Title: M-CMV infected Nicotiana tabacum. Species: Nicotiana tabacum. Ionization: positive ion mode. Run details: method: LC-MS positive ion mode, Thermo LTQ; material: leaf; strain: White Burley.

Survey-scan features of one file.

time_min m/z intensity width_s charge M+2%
2.64 170.1 9.2e5 2 1 -
2.64 187.0 6.9e5 2 1 4
2.64 191.1 3.4e5 2 - -
2.64 359.1 3.3e5 2 - -
2.64 360.1 1.8e5 3 1 7
2.64 358.3 1.2e5 2 - -
2.64 336.9 1.1e5 1 - -
2.65 168.2 5.2e5 2 - -
2.65 374.9 1.4e5 2 - -
2.65 376.0 9.7e4 2 1 -
2.66 201.8 2.6e6 2 1 -
2.66 385.8 3.0e5 2 - -
2.67 185.1 9.6e6 2 - -
2.67 368.9 3.5e6 2 1 2
2.67 391.0 7.2e5 2 1 3
2.67 207.1 6.0e5 2 1 -
2.67 367.9 5.5e5 2 - -
2.67 201.1 2.8e5 2 - -
2.67 390.3 2.6e5 3 - -
2.67 623.1 1.8e5 3 1 8
2.72 344.1 1.1e5 4 1 20
2.72 347.3 1.0e5 2 1 13
2.74 236.1 2.0e5 2 1 -
2.75 195.9 1.2e5 5 - -
2.76 439.3 1.2e5 2 1 -
2.78 200.0 3.1e7 2 1 -
2.78 202.0 1.0e7 2 1 1
2.78 398.8 1.0e6 2 1 -
2.78 400.9 7.2e5 2 1 18
2.78 272.8 1.3e5 2 - -
2.78 222.1 1.2e5 3 1 -
2.78 851.7 1.1e5 3 - -
2.78 477.9 9.5e4 2 1 -
2.78 398.3 1.1e5 2 - -
2.80 445.4 9.8e4 2 1 -
2.83 406.0 1.8e5 3 1 -
2.83 370.1 1.5e5 2 1 -
2.83 169.1 2.0e5 4 1 -
2.84 95.6 3.1e5 6 - -
2.84 312.2 1.2e5 2 - -
2.86 420.2 3.4e5 2 1 5
2.88 293.2 1.4e5 2 1 -
2.88 288.1 9.1e5 2 1 4
2.89 219.2 3.7e5 2 1 -
2.89 390.2 2.7e5 2 1 12
2.91 700.2 2.8e5 2 1 11
2.91 312.2 2.7e5 2 1 8
2.92 217.2 6.9e5 2 1 -
2.94 445.3 2.0e5 2 - -
2.94 423.2 1.7e5 2 1 -
2.96 288.3 1.4e5 3 1 -
2.97 377.3 2.1e5 2 1 -
2.97 124.0 1.1e5 2 - -
2.99 244.1 8.6e6 2 1 -
2.99 488.4 1.2e5 4 - -
2.99 246.1 8.1e6 2 1 1
2.99 488.8 5.1e5 2 1 -
2.99 490.8 2.8e5 3 1 -
2.99 486.9 2.4e5 2 1 -
3.01 387.0 1.3e5 2 1 25
3.02 96.0 1.0e6 9 - -
3.03 197.1 5.5e5 2 - -
3.03 198.1 1.9e5 2 - -
3.03 214.0 9.8e4 2 - -
3.03 196.1 5.6e5 2 - -
3.03 432.3 1.1e5 2 1 14
3.03 212.9 1.0e5 2 - -
3.06 406.1 5.2e5 2 1 4
3.06 411.4 1.3e5 2 1 -
3.07 252.3 2.7e5 2 1 -
3.07 95.5 2.6e5 3 - -
3.14 201.2 1.5e5 2 - -
3.16 390.0 1.1e5 2 - -
3.16 537.2 3.1e5 3 1 9
3.16 356.0 1.2e5 2 1 -
3.17 238.2 9.3e5 2 1 -
3.17 432.1 2.0e5 2 1 -
3.18 95.5 2.2e5 4 - -
3.19 209.9 2.9e5 2 1 -
3.19 401.5 1.5e5 2 1 7
3.19 193.1 1.4e6 2 1 -
3.19 442.2 1.0e5 2 1 9
3.21 688.3 1.9e5 2 1 13
3.21 432.1 1.4e5 2 - -
3.21 449.9 2.9e5 3 - -
3.22 234.1 7.1e6 2 1 2
3.22 217.1 1.2e6 2 1 2
3.22 455.0 5.7e5 2 1 5
3.22 704.2 3.7e5 2 1 10
3.22 239.1 3.6e5 2 1 -
3.23 449.6 4.7e5 2 - -
3.23 139.1 1.0e5 2 1 -
3.25 96.0 7.9e5 9 - -
3.25 188.1 1.7e5 2 1 16
3.26 266.1 6.9e5 2 1 -
3.26 271.2 1.3e5 2 1 -
3.26 492.2 1.1e5 2 1 -
3.30 236.1 1.3e6 2 1 2
3.30 241.1 1.6e5 2 - -
3.32 374.2 4.8e5 2 1 5
